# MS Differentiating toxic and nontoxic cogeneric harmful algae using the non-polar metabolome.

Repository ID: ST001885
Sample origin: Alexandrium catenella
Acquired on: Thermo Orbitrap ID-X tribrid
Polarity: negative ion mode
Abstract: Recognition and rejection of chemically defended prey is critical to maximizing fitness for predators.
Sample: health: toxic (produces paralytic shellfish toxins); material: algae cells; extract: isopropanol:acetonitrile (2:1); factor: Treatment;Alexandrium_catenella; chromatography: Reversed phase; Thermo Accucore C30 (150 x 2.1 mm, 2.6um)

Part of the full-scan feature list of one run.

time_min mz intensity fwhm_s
2.27 659.401 1.8e5 4
2.27 944.551 1.6e5 6
2.27 1015.528 1.4e5 6
2.27 357.264 1.3e5 3
2.27 387.026 1.0e5 19
2.28 271.228 3.5e5 6
2.28 1033.538 3.4e5 8
2.28 864.548 2.6e5 14
2.28 299.099 2.6e5 21
2.28 439.380 1.5e5 10
2.28 285.244 1.3e5 4
2.28 1023.473 1.3e5 8
2.28 227.129 1.2e5 3
2.28 977.600 1.1e5 3
2.28 940.564 1.0e5 18
2.28 681.401 1.0e5 8
2.28 685.417 1.0e5 4
2.28 834.538 9.8e4 6
2.28 622.417 9.3e4 2
2.28 713.391 8.9e4 2
2.28 726.480 8.6e4 3
2.28 1534.879 8.0e4 2
2.28 320.998 7.8e4 13
2.29 665.412 2.2e5 3
2.29 737.431 2.1e5 3
2.29 1025.525 8.9e4 8
2.30 818.434 1.8e5 6
2.30 771.454 9.7e4 3
2.30 1473.874 7.8e4 2
2.31 989.549 2.7e5 8
2.31 884.530 2.3e5 5
2.31 1109.675 2.2e5 4
2.31 409.263 2.1e5 3
2.31 816.527 2.0e5 4
2.31 789.456 1.7e5 4
2.31 835.488 1.6e5 3
2.31 907.510 1.4e5 8
2.31 953.145 1.4e5 3
2.31 803.472 1.3e5 4
2.31 664.383 1.0e5 3
2.31 350.988 8.8e4 19
2.32 977.143 3.9e5 3
2.32 1459.878 3.9e5 4
2.32 172.830 3.9e5 3
2.32 1213.722 3.4e5 3
2.32 1455.423 2.8e5 2
2.32 990.552 2.7e5 4
2.32 862.424 2.4e5 8
2.32 655.338 2.1e5 3
2.32 437.258 2.1e5 3
2.32 1117.673 1.9e5 3
2.32 379.234 1.7e5 3
2.32 1204.717 1.6e5 3
2.32 355.227 1.6e5 3
2.32 1589.468 1.2e5 2
2.32 717.938 1.1e5 6
2.32 973.554 9.5e4 5
2.32 917.513 9.2e4 8
2.32 226.995 8.8e4 7
2.32 1191.706 8.3e4 4
2.32 236.996 8.0e4 6
2.33 168.836 4.8e5 3
2.33 875.520 4.3e5 5
2.33 720.445 4.2e5 3
2.33 195.811 3.9e5 3
2.33 427.158 3.7e5 3
2.33 231.932 2.6e5 6
2.33 199.805 2.6e5 3
2.33 449.312 2.3e5 3
2.33 381.337 2.2e5 4
2.33 172.832 2.1e5 3
2.33 591.357 2.0e5 4
2.33 512.360 1.9e5 6
2.33 490.072 1.2e5 3
2.33 488.075 1.1e5 2
2.33 423.007 1.0e5 4
2.33 466.354 9.8e4 2
2.33 1088.958 9.8e4 2
2.33 276.992 9.5e4 65
2.33 1566.969 8.6e4 9
2.33 747.289 8.3e4 2
2.33 1765.954 8.1e4 3
2.33 980.575 7.9e4 21
2.33 451.002 7.8e4 6
2.34 197.808 4.4e5 4
2.34 352.285 4.4e5 6
2.34 787.573 3.7e5 4
2.34 174.829 2.1e5 3
2.34 846.538 2.0e5 5
2.34 411.359 1.7e5 4
2.34 453.290 1.4e5 3
2.34 946.569 1.2e5 6
2.34 567.088 1.0e5 2
2.34 419.032 9.9e4 35
2.34 295.228 9.3e4 7
2.34 878.503 8.2e4 3
2.35 847.542 2.2e5 7
2.35 419.302 1.1e5 3
2.36 954.632 3.3e5 3
2.36 1157.741 3.0e5 3
2.36 896.547 9.2e4 5
2.36 714.443 8.4e4 7
2.36 431.016 7.9e4 20
2.36 411.348 7.7e4 3
2.36 861.420 4.5e5 8
2.36 991.577 3.2e5 3
2.36 987.496 2.0e5 4
2.36 839.564 1.5e5 6
2.36 1002.617 1.4e5 2
2.36 863.417 1.3e5 9
2.36 750.480 1.1e5 3
2.36 174.956 9.7e4 6
2.36 850.569 9.4e4 4
2.37 1053.520 2.1e5 10
2.37 894.596 1.4e5 7
2.37 859.558 1.1e5 4
2.38 429.286 3.1e5 4
2.38 453.395 1.7e5 5
2.38 455.411 1.4e5 4
2.38 437.268 1.4e5 3
2.38 967.161 1.3e5 3
2.38 428.270 9.2e4 8
2.39 421.275 4.6e5 3
2.39 826.446 3.9e5 3
2.39 297.244 3.7e5 3
2.39 443.302 3.4e5 3
2.39 895.544 3.2e5 6
2.39 716.474 2.2e5 3
2.39 509.362 2.1e5 2
2.39 765.446 2.1e5 3
2.39 293.176 1.8e5 13
2.39 475.344 1.7e5 2
2.39 787.477 1.5e5 6
2.39 571.348 1.5e5 4
2.39 859.452 1.5e5 3
2.39 160.974 1.4e5 7
2.39 370.296 1.2e5 2
2.39 803.473 9.4e4 7
2.40 604.425 3.9e5 3
2.40 911.484 3.5e5 4
2.40 783.457 3.5e5 3
2.40 481.300 3.4e5 3
2.40 829.397 3.3e5 2
2.40 457.333 3.1e5 3
2.40 831.503 2.9e5 3
2.40 787.427 2.9e5 5
2.40 173.435 2.7e5 13
2.40 997.811 2.6e5 3
2.40 757.420 2.4e5 2
2.40 786.428 2.2e5 3
2.40 606.441 1.9e5 3
2.40 783.426 1.8e5 4
2.40 869.472 1.8e5 4
2.40 599.380 1.6e5 6
2.40 641.440 1.5e5 3
2.40 685.466 1.5e5 2
2.40 837.537 1.5e5 3
2.40 861.502 1.4e5 5
2.40 700.446 1.4e5 4
2.40 862.569 1.4e5 11
2.40 805.488 1.3e5 4
2.40 156.066 1.3e5 7
2.40 899.463 1.2e5 3
2.40 1037.621 9.9e4 2
2.40 864.439 9.8e4 8
2.41 803.508 4.6e5 3
2.41 685.435 4.4e5 4
2.41 786.387 4.3e5 2
2.41 716.478 3.9e5 2
2.41 430.195 3.9e5 3
2.41 325.184 3.7e5 4
2.41 707.420 3.3e5 3
2.41 641.390 3.3e5 3
2.41 881.450 3.1e5 3
2.41 883.510 3.0e5 2
2.41 845.527 2.8e5 3
2.41 339.199 2.8e5 3
2.41 255.233 2.7e5 3
2.41 173.436 2.7e5 4
2.41 299.259 2.6e5 4
2.41 779.462 2.6e5 4
2.41 285.244 2.5e5 4
2.41 702.462 2.5e5 3
2.41 785.426 2.4e5 3
2.41 929.494 2.4e5 3
2.41 737.461 2.4e5 2
2.41 471.333 2.3e5 4
2.41 687.337 2.2e5 2
2.41 825.502 2.1e5 3
2.41 784.427 2.1e5 3
2.41 553.389 2.1e5 3
2.41 413.247 2.1e5 3
2.41 473.293 2.0e5 4
2.41 913.499 2.0e5 6
2.41 933.481 2.0e5 3
2.41 597.413 1.8e5 2
2.41 885.011 1.8e5 4
2.41 777.446 1.8e5 5
2.41 781.428 1.8e5 4
2.41 451.380 1.8e5 5
